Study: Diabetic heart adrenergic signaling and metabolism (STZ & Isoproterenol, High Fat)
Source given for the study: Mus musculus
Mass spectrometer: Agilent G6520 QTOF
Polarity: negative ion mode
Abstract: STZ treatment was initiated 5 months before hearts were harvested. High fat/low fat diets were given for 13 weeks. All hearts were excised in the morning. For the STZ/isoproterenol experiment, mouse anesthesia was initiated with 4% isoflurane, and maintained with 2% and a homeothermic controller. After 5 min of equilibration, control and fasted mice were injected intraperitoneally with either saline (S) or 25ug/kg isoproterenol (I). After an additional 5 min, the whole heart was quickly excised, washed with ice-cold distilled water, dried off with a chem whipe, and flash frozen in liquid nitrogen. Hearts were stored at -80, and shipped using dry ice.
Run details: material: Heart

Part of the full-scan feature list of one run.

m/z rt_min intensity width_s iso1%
291.084 29.39 7.0e2 11 -
253.007 29.39 6.8e2 12 -
136.881 29.41 9.7e2 120 -
447.249 29.43 1.1e3 61 -
335.885 29.43 8.5e2 32 -
711.905 29.43 6.6e2 10 -
519.086 29.44 9.9e2 92 -
311.152 29.44 8.0e2 5 -
212.068 29.46 9.7e2 23 -
432.244 29.46 8.9e2 14 -
284.254 29.46 7.0e2 6 -
463.257 29.46 6.7e2 7 -
141.005 29.46 6.7e2 7 -
473.261 29.48 8.4e2 19 -
287.896 29.49 1.1e3 33 -
269.230 29.49 7.7e2 13 -
637.177 29.51 9.1e2 37 -
265.010 29.51 6.8e2 27 -
314.888 29.53 9.3e2 28 -
501.247 29.53 7.6e2 34 -
311.894 29.53 7.3e2 25 -
422.209 29.54 1.0e3 62 -
310.886 29.54 8.0e2 78 -
253.005 29.54 7.6e2 14 -
120.029 29.54 7.1e2 16 -
350.841 29.54 6.4e2 36 -
274.034 29.56 9.2e2 8 -
435.254 29.56 7.5e2 8 -
673.340 29.56 6.7e2 13 -
280.968 29.57 9.3e2 62 -
465.269 29.57 6.6e2 19 -
176.888 29.59 1.3e3 9 -
358.861 29.59 7.4e2 16 -
132.859 29.62 9.1e2 60 -
407.253 29.62 8.7e2 23 -
525.312 29.62 8.6e2 36 -
332.897 29.62 6.7e2 15 -
230.972 29.62 6.7e2 16 -
503.255 29.62 6.5e2 18 -
473.259 29.64 8.6e2 10 -
261.111 29.64 7.2e2 45 -
196.894 29.66 1.0e3 7 -
432.245 29.66 9.8e2 8 -
487.261 29.66 9.0e2 12 -
311.151 29.67 9.1e2 17 -
600.210 29.67 8.8e2 14 -
192.056 29.67 8.0e2 87 -
157.112 29.67 7.5e2 25 -
407.137 29.67 7.3e2 84 -
276.918 29.67 6.5e2 8 -
637.181 29.69 7.7e2 34 -
466.109 29.71 8.1e2 5 -
367.220 29.72 1.1e3 11 -
380.879 29.72 7.2e2 12 -
171.121 29.72 6.8e2 11 -
503.248 29.72 6.5e2 7 -
326.015 29.74 6.5e2 30 -
316.864 29.76 1.1e3 80 -
364.872 29.76 8.7e2 17 -
311.148 29.76 8.4e2 21 -
171.126 29.76 8.0e2 8 -
489.259 29.77 1.1e3 44 -
318.865 29.77 8.7e2 114 -
327.015 29.77 8.6e2 7 -
345.068 29.77 7.4e2 7 -
209.056 29.77 7.1e2 14 -
938.956 29.79 1.0e3 126 -
517.255 29.79 6.7e2 13 -
304.151 29.81 6.8e2 10 -
337.882 29.82 9.3e2 33 -
241.202 29.82 9.2e2 55 -
280.887 29.82 6.4e2 11 -
461.256 29.84 8.6e2 8 46
316.868 29.86 1.0e3 13 -
338.875 29.86 8.3e2 37 -
603.930 29.87 8.0e2 23 -
361.173 29.87 7.5e2 22 -
327.009 29.89 9.0e2 15 -
448.241 29.89 7.4e2 12 -
209.051 29.89 6.9e2 18 -
214.903 29.91 1.0e3 6 -
432.240 29.91 8.1e2 36 -
515.258 29.91 7.3e2 30 -
832.251 29.92 1.1e3 51 -
274.037 29.92 9.7e2 34 -
480.945 29.92 6.5e2 10 -
260.903 29.94 1.1e3 20 -
494.946 29.94 7.4e2 43 -
361.169 29.94 7.2e2 23 -
234.982 29.94 6.9e2 34 -
444.111 29.97 6.7e2 46 -
332.896 29.97 6.5e2 25 -
325.166 29.99 1.1e3 152 -
449.263 29.99 6.7e2 15 -
407.257 30.01 8.8e2 6 -
195.018 30.01 6.5e2 9 -
487.257 30.02 1.1e3 28 -
227.187 30.04 1.1e3 45 -
795.276 30.04 9.6e2 40 -
265.012 30.04 9.0e2 10 -
